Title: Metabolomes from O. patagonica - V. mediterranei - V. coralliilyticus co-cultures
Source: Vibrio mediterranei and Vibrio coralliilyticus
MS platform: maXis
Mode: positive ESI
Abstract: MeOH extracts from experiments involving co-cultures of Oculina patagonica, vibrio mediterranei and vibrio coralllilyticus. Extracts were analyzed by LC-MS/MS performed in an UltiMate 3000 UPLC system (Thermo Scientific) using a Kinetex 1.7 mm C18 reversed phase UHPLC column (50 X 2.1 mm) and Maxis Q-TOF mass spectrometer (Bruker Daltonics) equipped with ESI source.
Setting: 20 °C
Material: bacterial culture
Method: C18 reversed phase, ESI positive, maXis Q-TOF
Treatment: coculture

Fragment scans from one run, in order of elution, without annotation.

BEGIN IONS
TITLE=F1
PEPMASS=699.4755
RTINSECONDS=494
117.0872 16
120.9713 21
140.0938 14
175.1408 16
181.9523 22
218.9137 13
248.9222 19
259.9249 14
265.0876 10
268.8224 11
284.7893 11
285.1228 15
310.0527 15
342.7764 14
378.1525 10
398.2896 13
407.7956 10
418.1837 15
423.2373 10
424.7398 11
457.3332 10
485.2990 18
504.3803 13
519.7657 13
592.8972 12
600.5007 13
696.3336 12
699.4745 100
END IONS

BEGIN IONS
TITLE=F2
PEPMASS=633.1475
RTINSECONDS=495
224.0604 5
226.1848 8
265.2475 10
268.9994 6
281.0493 9
285.0181 9
300.0630 7
302.1073 7
302.8250 9
311.2567 7
345.9663 11
358.0664 8
400.7334 5
437.2040 10
437.3179 8
479.1926 5
493.4333 7
519.2193 5
590.0106 6
630.3282 10
631.4530 4
633.1495 100
END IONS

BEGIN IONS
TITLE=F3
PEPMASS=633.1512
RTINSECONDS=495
168.0554 5
183.1445 4
223.0684 4
225.0413 3
225.0587 5
226.2005 3
271.1554 3
281.0726 4
282.0464 7
284.0421 3
299.0612 4
301.0652 6
324.9744 3
329.2393 4
343.0206 3
355.0679 8
356.0672 6
356.1372 4
357.0505 4
357.0822 3
359.0371 4
374.1023 4
375.0806 4
466.8918 3
468.4368 3
469.2209 4
619.1355 3
633.1472 100
END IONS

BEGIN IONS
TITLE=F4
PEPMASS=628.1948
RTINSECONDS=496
167.0604 13
223.0616 54
225.0403 29
227.0317 12
235.1876 11
268.0009 40
268.9788 12
273.1421 11
281.0504 30
282.0513 17
283.0551 10
285.0070 24
286.0142 13
287.0024 19
299.0592 38
300.0538 16
301.0681 13
301.2082 10
341.0474 10
343.0111 11
355.0694 100
356.0728 50
357.0639 16
359.0282 15
371.1005 12
373.0965 11
429.1699 11
625.0417 17
END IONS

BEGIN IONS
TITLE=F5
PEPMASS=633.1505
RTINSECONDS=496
184.8885 70
196.9549 54
198.0706 48
283.0416 33
283.1290 51
284.8055 57
285.0147 28
300.0663 48
342.0129 40
355.0679 25
356.0855 50
357.0704 100
357.1091 52
361.0264 95
372.1043 67
381.1777 32
395.9520 26
403.2646 67
404.1451 48
411.0800 58
419.1602 65
420.9923 63
422.0463 40
437.1975 52
463.2128 37
493.4296 70
527.0731 37
630.3406 56
END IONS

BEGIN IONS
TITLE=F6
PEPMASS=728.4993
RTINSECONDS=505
103.0767 26
125.0264 9
162.9106 14
175.1296 16
190.8898 15
192.0662 9
195.0041 19
206.9613 15
237.9813 16
272.9218 13
305.1516 12
313.2055 25
326.1725 13
383.0729 17
395.2068 16
396.2368 11
416.7021 17
446.7340 20
505.3396 15
512.1293 11
514.2716 10
548.6360 9
562.8861 10
569.2529 10
619.8870 16
645.0244 11
685.4582 9
728.5002 100
END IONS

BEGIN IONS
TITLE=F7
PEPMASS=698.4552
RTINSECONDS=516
181.9494 15
190.8922 14
245.8255 14
258.1057 12
272.0536 6
286.1369 10
314.9535 9
395.2377 10
398.1655 11
402.7363 7
421.0677 9
445.1183 13
447.0120 8
457.2898 8
475.3078 14
482.3092 17
589.3599 10
643.0065 9
647.4033 5
658.1484 11
675.4283 7
678.9475 12
695.7117 11
698.4491 100
END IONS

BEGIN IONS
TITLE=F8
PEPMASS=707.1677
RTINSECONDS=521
147.0673 4
177.0215 5
185.1304 6
200.8628 4
224.0588 6
225.0625 6
226.0553 4
267.0012 5
281.0510 5
284.8063 5
285.0231 8
285.9988 4
299.0801 6
308.2864 4
317.1776 5
342.9973 5
343.0308 5
355.0739 9
356.0750 9
356.9916 4
357.0709 6
359.0276 5
364.0197 4
408.0815 5
433.2025 5
634.2373 4
705.4953 4
707.1725 100
END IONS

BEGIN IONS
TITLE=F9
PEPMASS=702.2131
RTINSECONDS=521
147.0820 11
208.0282 12
223.0603 30
224.0653 28
225.0593 9
266.9966 10
281.0478 17
283.0493 9
285.0058 47
297.0874 9
298.0897 10
299.0613 53
299.1239 11
300.0592 30
301.0742 9
341.0224 28
355.0687 100
356.0682 30
357.0693 21
359.0223 21
361.0264 12
373.0880 17
415.0323 11
430.0831 13
502.1068 11
540.8771 10
611.3098 9
698.9512 25
END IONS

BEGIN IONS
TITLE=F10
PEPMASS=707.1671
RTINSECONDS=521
101.0720 3
115.0212 2
120.8344 2
190.9037 4
223.0641 3
225.0642 5
226.0493 2
237.2292 2
268.0050 2
268.9678 2
272.1180 2
286.0091 3
344.0817 2
355.0682 3
356.0650 3
357.0639 4
358.0735 5
359.0275 2
359.0620 4
360.0295 3
361.0306 4
363.1030 2
406.9041 3
417.0596 2
431.0643 2
434.2520 2
447.1385 3
707.1713 100
END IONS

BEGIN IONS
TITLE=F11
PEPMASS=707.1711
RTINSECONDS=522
157.0302 4
175.0964 3
184.8862 3
187.0311 3
205.1306 5
225.0375 3
249.1361 3
259.0178 4
268.9950 4
284.1510 4
284.8094 4
285.8096 3
299.0574 11
301.0623 4
336.9856 3
346.9774 4
348.8792 3
356.0727 6
357.0655 8
361.0294 3
371.0992 3
391.3027 4
392.1846 3
452.7474 3
463.3510 3
589.5221 3
617.3740 3
707.1659 100
END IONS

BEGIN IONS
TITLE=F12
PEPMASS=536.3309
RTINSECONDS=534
166.0500 11
177.0127 8
196.9046 9
215.7884 6
253.0413 71
254.0421 28
274.8043 10
282.2759 40
283.2869 9
285.0096 10
291.8063 9
309.1051 100
310.1078 30
318.7975 17
350.1671 7
365.1113 14
365.1660 40
366.1662 49
369.0569 14
370.7781 9
383.2003 11
389.2245 11
406.2434 9
408.8034 13
426.7910 11
485.3464 9
518.4930 7
520.1809 11
END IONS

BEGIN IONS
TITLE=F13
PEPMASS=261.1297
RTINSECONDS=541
118.9610 9
136.0852 10
146.0468 11
203.0563 9
231.1660 7
261.1300 100
END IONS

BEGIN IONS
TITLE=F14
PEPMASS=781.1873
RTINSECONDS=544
167.0653 5
184.8911 5
209.1098 4
217.1022 4
223.0618 12
225.0857 4
254.9723 4
266.9964 8
281.0486 8
285.0094 6
286.0204 3
290.0402 4
299.0599 6
328.9727 3
342.0248 4
343.0201 7
355.0677 5
356.0662 6
357.0683 3
358.0704 5
359.0236 4
360.0396 4
371.0440 3
374.1093 4
431.0805 7
455.9169 3
566.9210 5
781.1925 100
END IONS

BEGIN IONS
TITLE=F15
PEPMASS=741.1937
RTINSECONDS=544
102.9459 9
147.0690 21
149.0446 34
167.0560 26
223.0574 9
225.0424 16
239.0979 29
267.0030 13
281.0493 44
282.0537 20
284.9717 9
285.0137 8
299.0620 100
300.0608 22
325.0031 10
326.9661 12
327.9683 11
341.0151 23
343.0159 10
355.0786 34
357.0734 12
359.0294 27
372.0943 9
415.0422 34
417.0352 14
431.0956 10
503.1068 11
561.3632 8
END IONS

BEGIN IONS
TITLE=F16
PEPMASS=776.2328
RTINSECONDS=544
149.0458 13
151.0504 11
168.0577 16
195.0015 15
223.0633 36
225.0466 29
281.0513 29
282.0500 16
283.0478 18
285.0073 43
286.0147 16
299.0621 31
300.0696 19
341.0214 15
343.0239 11
355.0717 100
356.0701 50
357.0669 13
359.0320 59
361.0244 17
371.1037 50
372.1075 31
373.0835 12
415.0385 11
429.0845 22
431.0857 22
446.1225 24
504.1158 12
END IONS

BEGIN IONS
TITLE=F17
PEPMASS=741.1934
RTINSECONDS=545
147.0627 20
149.0451 43
167.0561 88
221.0792 26
223.0665 14
225.0409 65
239.0953 36
240.0943 24
281.0494 100
282.0506 16
283.0463 14
285.0093 18
299.0614 97
300.0614 29
313.1015 14
326.9645 35
341.0214 33
342.0164 18
344.9705 23
355.0655 44
356.0722 29
359.0279 70
360.0295 25
361.0288 23
415.0352 46
416.0349 20
429.0856 21
431.0820 12
END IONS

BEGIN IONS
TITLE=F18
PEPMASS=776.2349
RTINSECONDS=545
223.0639 42
224.0687 28
225.0449 19
226.0421 13
266.9984 24
281.0508 23
282.0498 16
283.0513 15
285.0126 34
286.0267 11
292.0452 11
299.0587 51
301.0596 14
302.0520 11
341.1942 13
355.0725 100
355.1353 10
356.0699 27
357.0744 11
359.0278 45
360.0246 12
371.1055 34
373.1091 21
415.0343 14
429.0926 18
430.0826 33
431.0861 16
445.1160 10
END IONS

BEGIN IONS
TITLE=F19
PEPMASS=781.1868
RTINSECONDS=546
107.9675 6
109.0710 6
203.1065 6
223.0599 8
267.0051 6
268.0020 7
281.0484 6
283.0550 8
285.0943 6
286.0078 9
299.0736 8
342.0199 6
355.0659 18
357.1044 7
358.0702 7
359.0229 6
359.1283 8
360.0277 7
398.8428 7
430.1323 6
445.0163 6
446.1161 6
481.0052 7
539.2591 6
646.2614 7
729.5305 7
779.5602 7
781.1871 100
END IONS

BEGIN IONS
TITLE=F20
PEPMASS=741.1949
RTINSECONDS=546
165.0281 13
167.0547 50
193.0820 16
217.0967 17
222.0996 19
225.0352 13
239.0969 25
241.1775 18
269.0815 14
281.0472 26
282.0436 12
299.0618 100
300.0612 95
316.1002 13
342.0134 15
342.9930 12
344.9740 16
345.0199 14
355.0621 20
359.0276 39
360.0037 13
360.0296 14
415.0364 31
416.0374 25
429.0866 26
430.0715 23
431.0798 18
503.1008 17
END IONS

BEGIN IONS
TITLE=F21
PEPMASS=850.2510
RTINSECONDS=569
167.0572 12
223.0617 33
227.0504 8
239.0967 7
266.9979 24
281.0515 24
285.0066 13
297.0849 15
299.0602 32
299.0988 8
300.0587 8
301.0592 12
341.0166 16
342.0188 9
355.0686 100
356.0654 31
357.0701 36
359.0282 27
360.0392 15
361.0225 13
371.1022 45
372.0972 10
373.0908 8
429.0876 28
430.0878 7
431.0810 13
503.1020 9
503.1313 7
END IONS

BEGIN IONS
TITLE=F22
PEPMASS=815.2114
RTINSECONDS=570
147.0664 12
149.0264 9
167.0496 11
190.8962 13
239.0975 26
240.0956 16
264.0896 10
266.9994 26
269.0019 11
281.0528 43
282.0431 14
296.9890 11
299.0594 66
300.0588 12
342.0125 11
343.0089 14
344.9782 22
346.9803 11
355.0708 100
356.0104 10
356.0674 45
357.0648 10
359.0286 18
415.0370 12
416.0347 16
426.7831 12
484.9432 10
567.0953 11
END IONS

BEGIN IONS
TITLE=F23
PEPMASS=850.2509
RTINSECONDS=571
147.0685 18
149.0454 20
223.0647 21
229.1377 17
266.9970 15
281.0481 24
285.0067 16
299.0548 37
313.2581 15
341.0185 26
341.0765 16
355.0683 100
355.8519 19
356.0728 46
357.0756 26
359.0171 41
360.0409 19
371.1092 26
372.1081 21
388.1981 16
416.0081 14
422.1462 15
429.0902 56
430.0828 22
463.1291 18
475.1808 18
483.1139 16
679.4316 17
END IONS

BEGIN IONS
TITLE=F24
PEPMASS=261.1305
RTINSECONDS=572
173.0841 12
191.0949 9
259.1334 12
261.1306 100
END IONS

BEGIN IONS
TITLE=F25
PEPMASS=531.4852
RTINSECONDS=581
148.0474 51
173.0773 78
187.0032 91
217.1006 40
229.1523 78
307.1005 73
333.0728 100
371.9692 70
383.1563 39
423.1375 45
435.2947 65
449.8271 71
528.4498 56
END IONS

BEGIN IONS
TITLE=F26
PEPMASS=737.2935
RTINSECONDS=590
186.9827 7
190.8922 8
195.0883 11
200.1033 11
231.9195 12
233.0558 9
256.0195 7
272.9311 6
274.0259 8
284.8601 7
299.0111 7
345.1377 7
351.0087 11
351.1871 7
363.1832 11
418.9823 8
446.2902 7
457.2630 7
459.2093 11
567.2094 10
568.3908 8
569.3006 8
569.3802 100
570.3873 33
571.3839 9
573.0156 7
624.0580 9
735.4578 19
END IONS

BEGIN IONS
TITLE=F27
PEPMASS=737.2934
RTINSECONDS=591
145.1004 6
149.0798 4
194.1219 4
240.0058 8
373.8579 3
387.0238 4
393.2117 6
403.2041 6
405.2313 5
457.1929 6
457.2543 27
458.2543 3
466.2013 4
515.0266 6
533.3231 4
560.9943 3
569.3137 3
569.3859 100
570.3790 50
570.4659 4
571.3480 8
619.7051 5
655.9666 4
658.9893 4
735.4477 15
END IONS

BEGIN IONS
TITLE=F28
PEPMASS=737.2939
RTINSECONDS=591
167.0555 12
191.0820 9
233.0715 15
253.7783 17
353.0484 13
368.0429 14
368.9400 10
371.1770 18
377.2032 9
401.0498 10
402.9882 11
404.8587 12
457.2545 36
458.2515 11
469.3924 9
475.2659 10
491.1212 14
536.3735 12
566.2758 10
569.2947 9
569.3781 100
570.3807 40
571.3797 21
611.4157 13
617.8579 9
628.9203 12
679.5682 11
735.4365 13
END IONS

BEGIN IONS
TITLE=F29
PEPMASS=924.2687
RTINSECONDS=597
149.0401 11
223.0621 36
225.0550 15
239.0939 11
266.9979 15
281.0482 12
283.0330 10
285.0022 13
298.0716 7
299.0581 38
300.0519 11
341.0192 21
342.0126 8
343.0142 12
355.0691 100
356.0699 45
357.0696 27
358.0602 10
359.0245 39
360.0306 10
361.0316 11
371.1028 49
372.1055 16
373.0886 11
374.0817 7
429.0872 28
430.0922 10
446.1187 10
END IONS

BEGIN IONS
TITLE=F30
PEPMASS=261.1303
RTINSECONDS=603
115.9630 6
144.8347 4
170.0872 6
170.9959 9
184.0971 4
192.8689 11
194.0667 6
217.8806 6
219.1188 7
228.8756 4
230.8339 5
252.9071 10
261.1280 100
END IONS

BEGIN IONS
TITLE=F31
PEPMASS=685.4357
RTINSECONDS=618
122.9857 14
130.9633 7
181.9463 7
190.8749 11
207.2079 12
229.0440 11
251.0239 12
264.1489 7
267.9917 14
275.9352 8
333.1257 10
334.9876 13
335.1805 8
379.0007 11
385.0388 7
386.2045 8
392.0065 8
401.0221 11
519.2552 11
538.9748 8
572.8196 9
572.9540 8
619.0493 11
626.0643 10
683.2994 10
683.3752 10
683.4203 9
685.4280 100
END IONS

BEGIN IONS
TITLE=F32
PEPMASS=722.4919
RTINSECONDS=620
204.0640 4
221.0792 3
324.9601 4
351.0665 5
372.1870 3
410.8363 3
413.0498 3
413.0853 3
427.2352 3
439.2095 6
495.2684 10
525.9966 4
551.3478 8
552.3334 10
607.3729 13
607.4030 12
608.4066 7
609.4018 5
639.0192 4
663.4349 12
685.4333 100
686.4418 7
END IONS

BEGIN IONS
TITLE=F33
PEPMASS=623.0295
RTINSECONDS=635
117.9587 20
186.9629 25
194.9224 15
229.0244 15
236.0181 18
245.9644 17
267.9580 26
286.9498 19
290.0116 23
351.9606 28
353.9489 19
373.9675 21
393.9601 40
393.9952 15
395.9670 48
415.9788 19
416.9801 17
434.9779 19
475.9953 42
477.9964 33
540.0069 100
540.0687 22
540.9832 16
541.0176 28
558.0145 27
562.4630 15
619.8876 15
623.0259 96
END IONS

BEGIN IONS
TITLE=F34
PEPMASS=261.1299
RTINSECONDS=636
115.9608 12
122.0708 8
127.0597 9
165.0868 5
185.0356 6
192.9833 10
218.0747 9
230.8662 10
238.8782 14
261.1319 100
END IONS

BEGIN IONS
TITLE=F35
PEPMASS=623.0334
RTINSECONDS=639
123.9738 21
158.9631 16
191.0688 15
249.9837 16
255.1093 18
269.9330 16
291.0278 18
331.9501 15
351.9330 18
352.9475 27
364.9173 17
373.9716 18
391.9792 16
393.9720 31
413.9807 36
415.9667 21
437.9673 18
475.9858 19
477.9926 65
478.4448 16
493.9794 17
495.9993 17
540.0082 100
541.0107 19
558.0236 57
579.2335 16
621.4149 34
623.0297 66
END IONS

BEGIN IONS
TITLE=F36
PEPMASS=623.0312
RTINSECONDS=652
167.9326 16
244.9905 14
250.8948 21
289.0253 16
289.9411 14
292.9610 16
324.2844 14
331.9490 15
349.9561 14
353.9641 12
354.9307 22
373.9880 14
382.9601 15
393.9684 28
413.9852 16
420.9514 12
475.9987 16
477.9816 27
520.0170 15
539.3431 16
540.0063 65
541.0137 16
554.2823 13
557.9717 20
558.0175 14
619.3530 13
621.3727 17
623.0357 100
END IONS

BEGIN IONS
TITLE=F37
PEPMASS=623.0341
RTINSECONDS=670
129.9922 27
147.0021 22
158.9649 27
161.0463 18
167.9370 21
174.0158 18
196.9887 18
204.9773 24
284.8965 22
287.9479 22
309.9603 29
318.9954 25
320.9696 25
353.9105 19
400.9953 31
413.9827 19
475.9912 22
477.9811 62
478.9334 17
479.9841 18
507.1098 20
540.0051 100
540.0889 18
558.0256 20
605.0495 18
620.3759 22
621.3696 22
623.0340 51
END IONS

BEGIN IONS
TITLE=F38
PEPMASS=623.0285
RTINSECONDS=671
158.9667 29
225.9922 19
226.1025 25
245.9433 23
248.9787 20
252.9583 33
260.0599 23
289.9269 32
290.9287 20
311.9494 24
331.9555 43
349.9659 24
353.9474 19
392.9740 33
393.9614 27
414.9580 27
415.9598 19
453.2494 27
477.9882 67
494.0069 32
495.9959 22
516.3140 22
519.1900 19
539.9959 100
540.9919 20
558.0312 19
620.3748 36
623.0287 49
END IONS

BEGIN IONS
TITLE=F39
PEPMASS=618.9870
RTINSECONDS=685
141.9755 51
170.0276 42
174.9548 50
176.0681 59
191.0072 41
217.0758 48
226.9525 45
281.9412 50
314.0332 45
355.2801 61
358.9844 66
383.9540 51
413.9917 51
415.0182 50
434.9610 41
439.9855 64
477.9991 59
484.1811 73
484.9810 51
512.3045 48
539.9140 81
540.0061 100
549.0552 47
571.4706 45
575.0213 59
584.9606 41
616.5582 46
617.4070 48
END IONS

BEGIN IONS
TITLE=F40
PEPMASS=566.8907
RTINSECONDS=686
122.9747 11
158.9678 10
160.0332 9
215.0330 13
226.9543 17
281.2929 10
282.2386 9
282.2789 91
282.8811 10
283.2861 12
284.2844 9
296.8766 11
297.0249 13
299.3081 19
303.8929 10
309.0414 11
309.3167 15
310.3137 100
311.3202 27
327.3430 11
348.9736 11
351.9988 16
423.1147 9
429.0111 12
519.8734 12
526.9457 9
565.1904 10
565.3304 12
END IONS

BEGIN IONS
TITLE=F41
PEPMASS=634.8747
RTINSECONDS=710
158.9668 32
164.0245 14
164.9303 10
216.9798 16
226.9507 100
226.9780 24
252.8788 12
279.9615 10
296.8686 10
297.8742 10
304.9938 18
315.1874 8
357.0390 6
366.0938 9
387.0132 16
434.9127 13
495.2463 9
499.0647 12
531.0049 11
551.0416 8
553.2404 10
555.0046 12
566.9606 8
593.0311 9
617.0692 11
631.4293 13
632.4010 8
633.2636 7
END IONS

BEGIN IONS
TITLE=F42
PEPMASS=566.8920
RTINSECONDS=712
148.9845 8
150.9927 12
156.9872 9
158.9652 24
190.9693 9
226.9174 7
226.9496 100
227.9553 8
238.9752 9
282.9684 12
292.9227 4
294.9334 25
300.3046 10
328.8622 9
362.0160 4
362.9350 13
380.9939 8
431.0143 10
439.0035 12
442.2204 15
457.0916 15
490.8323 6
497.0034 9
498.9821 9
500.9922 10
564.9576 4
END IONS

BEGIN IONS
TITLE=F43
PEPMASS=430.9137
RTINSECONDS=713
133.9783 13
158.9649 100
200.9409 11
213.0094 8
215.0634 5
225.0380 10
226.9447 47
238.9452 13
242.2232 8
245.1110 11
282.1333 13
295.0766 16
305.1366 8
429.2853 11
END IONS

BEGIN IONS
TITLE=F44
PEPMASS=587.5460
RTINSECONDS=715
158.9636 10
161.0167 8
164.0253 11
203.0239 7
216.9242 8
226.9473 9
229.0946 6
229.1482 12
235.1118 12
236.9926 12
242.8964 8
243.9377 12
276.9785 7
288.1061 8
288.9108 11
295.0992 8
313.0977 7
315.1960 9
316.9911 9
329.1641 7
419.9944 9
430.9687 7
447.2688 7
451.0007 7
490.4061 13
522.9897 7
536.9881 7
587.5508 100
END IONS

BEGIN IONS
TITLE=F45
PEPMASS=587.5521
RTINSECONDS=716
132.9794 10
148.0323 13
158.9678 16
195.0591 13
216.9253 12
225.0276 12
237.0001 13
241.0472 12
251.0332 17
252.9433 9
253.0769 15
254.9891 11
299.0654 11
301.1389 11
304.9691 13
319.0030 12
352.8970 8
367.1294 9
452.3224 9
473.0179 13
519.2916 7
519.3522 17
553.3478 10
558.0138 7
581.5864 6
584.0558 12
587.5469 100
END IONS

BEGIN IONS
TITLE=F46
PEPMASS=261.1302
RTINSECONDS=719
133.9698 8
147.0851 8
184.0960 7
195.0442 12
248.1095 6
261.1309 100
END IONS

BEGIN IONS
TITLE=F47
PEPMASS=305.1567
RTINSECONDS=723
112.9611 22
191.8835 15
206.0499 7
305.1536 100
END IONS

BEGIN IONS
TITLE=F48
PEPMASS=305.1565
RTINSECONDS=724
177.0628 9
218.1608 7
305.1559 100
END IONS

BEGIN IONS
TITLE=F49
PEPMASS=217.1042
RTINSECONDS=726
132.0865 14
133.9837 6
155.8799 9
162.0965 6
171.1365 18
199.1211 10
200.1142 8
203.1238 9
213.8675 14
217.1026 100
END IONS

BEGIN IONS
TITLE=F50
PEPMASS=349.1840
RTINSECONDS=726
107.9655 10
170.1217 6
179.1051 6
202.0036 7
345.7505 4
347.2262 3
349.1869 100
END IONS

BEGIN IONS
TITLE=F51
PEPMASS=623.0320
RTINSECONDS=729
173.0801 12
181.9453 13
207.9591 10
214.9674 12
216.9165 9
312.0264 11
331.9529 15
350.9588 13
368.9919 10
373.9597 17
393.8979 9
393.9756 26
394.0869 11
413.9851 12
414.9628 12
453.2039 10
455.9843 9
475.9965 12
477.9816 54
478.0226 23
478.9906 15
507.0208 10
540.0042 76
542.1147 9
558.0193 25
559.0201 13
621.4277 14
623.0334 100
END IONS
